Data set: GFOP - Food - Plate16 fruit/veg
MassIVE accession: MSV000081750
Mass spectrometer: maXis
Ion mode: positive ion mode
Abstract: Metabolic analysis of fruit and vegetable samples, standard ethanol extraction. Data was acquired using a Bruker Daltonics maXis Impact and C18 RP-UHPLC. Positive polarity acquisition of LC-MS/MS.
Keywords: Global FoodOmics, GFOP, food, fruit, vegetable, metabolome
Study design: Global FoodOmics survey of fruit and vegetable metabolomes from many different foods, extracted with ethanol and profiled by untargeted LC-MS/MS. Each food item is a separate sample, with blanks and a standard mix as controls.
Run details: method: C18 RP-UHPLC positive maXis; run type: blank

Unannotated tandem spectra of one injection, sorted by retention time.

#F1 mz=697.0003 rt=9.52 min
117.092 591
148.997 999
505.335 561

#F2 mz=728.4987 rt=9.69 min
148.998 389
265.253 102
599.505 278
600.509 139
601.517 187
603.534 903
604.541 411
605.544 123
725.507 200
728.499 999

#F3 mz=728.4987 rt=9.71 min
148.997 270
265.253 99
339.293 96
599.501 125
601.524 162
603.536 838
604.539 314
725.513 148
726.515 82
728.500 999

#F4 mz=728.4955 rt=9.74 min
148.998 265
265.255 145
337.105 154
599.503 168
601.516 265
603.535 999
604.542 426
725.510 150
726.511 162
728.501 816

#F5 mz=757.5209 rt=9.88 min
117.089 59
184.075 391
389.251 35
447.295 44
577.520 105
597.476 38
617.541 65
621.417 43
754.606 48
757.517 999

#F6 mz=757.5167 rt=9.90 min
184.073 227
185.078 26
186.125 36
389.252 48
563.382 33
575.493 29
577.520 46
617.559 33
679.462 28
757.519 999

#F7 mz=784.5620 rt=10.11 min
117.092 106
175.134 99
184.074 999
206.022 89
244.165 87
505.333 195
563.377 112
603.537 136
621.431 144
679.459 87

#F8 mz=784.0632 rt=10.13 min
99.083 80
117.089 86
175.132 113
184.073 999
190.901 98
206.018 100
447.294 107
505.328 88
603.538 160
679.463 130

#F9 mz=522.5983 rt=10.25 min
190.901 116
522.598 999

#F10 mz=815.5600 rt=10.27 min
99.080 50
184.075 92
337.104 27
447.294 67
505.330 26
621.415 32
631.568 25
673.611 26
692.652 25
815.562 999

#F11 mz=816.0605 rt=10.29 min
117.090 24
184.076 76
313.193 26
337.106 36
447.287 32
448.302 25
679.459 38
737.503 30
814.558 83
816.059 999

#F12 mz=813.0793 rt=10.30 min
117.092 471
184.072 525
337.107 363
389.257 447
447.294 999
505.340 300
563.383 330
621.420 300
685.620 330
795.548 531

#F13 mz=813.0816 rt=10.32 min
117.091 999
184.072 852
186.125 879
233.174 776
389.248 832
447.292 565
505.332 482
563.380 629
621.409 430
679.463 684

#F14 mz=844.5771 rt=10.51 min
117.090 29
175.131 42
184.073 29
186.127 31
389.249 51
505.334 36
563.369 50
621.420 37
701.646 26
844.581 999

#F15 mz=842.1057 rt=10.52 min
117.093 481
175.134 500
184.073 900
186.124 565
389.253 726
447.294 999
505.336 702
563.380 679
621.419 971
679.463 726

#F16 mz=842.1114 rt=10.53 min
117.090 607
157.104 631
175.133 540
186.124 531
389.257 502
447.283 631
505.328 655
621.428 664
679.468 999
795.556 832

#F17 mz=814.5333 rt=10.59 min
87.044 54
184.073 84
475.282 80
591.388 53
814.537 999

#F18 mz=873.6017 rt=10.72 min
117.091 45
157.104 51
186.123 40
190.901 57
389.252 37
505.341 42
621.423 37
679.457 47
871.424 48
873.599 999

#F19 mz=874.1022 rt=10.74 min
117.090 42
186.126 33
190.902 36
215.148 31
621.415 31
679.461 36
795.546 30
872.421 32
872.585 76
874.102 999

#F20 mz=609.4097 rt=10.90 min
282.290 46
310.306 87
609.411 999

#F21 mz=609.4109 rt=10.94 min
505.341 37
563.544 28
609.411 999

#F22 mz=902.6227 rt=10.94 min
157.102 34
177.124 30
190.905 32
505.336 37
563.381 30
621.421 38
679.461 43
795.551 41
853.588 28
902.624 999

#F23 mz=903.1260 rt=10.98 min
157.103 24
505.337 27
563.374 41
621.425 18
679.462 18
853.578 21
901.619 29
903.125 999

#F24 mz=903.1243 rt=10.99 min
157.104 42
447.296 61
505.344 30
563.379 40
621.423 53
679.464 33
680.474 33
737.494 44
901.590 39
903.124 999

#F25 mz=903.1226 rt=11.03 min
447.295 43
563.384 44
901.600 324
903.123 999

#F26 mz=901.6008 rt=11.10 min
417.249 44
591.375 50
649.419 59
707.464 36
765.501 51
823.534 36
897.762 28
899.130 37
899.624 57
901.596 999

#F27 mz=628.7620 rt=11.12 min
190.901 86
331.208 38
372.249 38
380.242 50
387.229 44
628.760 999

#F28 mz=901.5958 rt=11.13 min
117.091 42
200.123 50
417.254 61
533.328 47
649.410 43
707.453 78
823.539 48
899.123 93
901.593 999

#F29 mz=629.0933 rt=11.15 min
117.091 24
389.249 25
438.281 26
447.291 59
467.310 46
496.327 39
505.332 30
563.368 24
621.412 35
629.094 999

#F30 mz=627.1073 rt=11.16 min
186.120 169
190.901 139
331.212 115
380.247 194
409.268 201
505.340 127
563.366 170
621.424 179
624.033 999
625.039 144
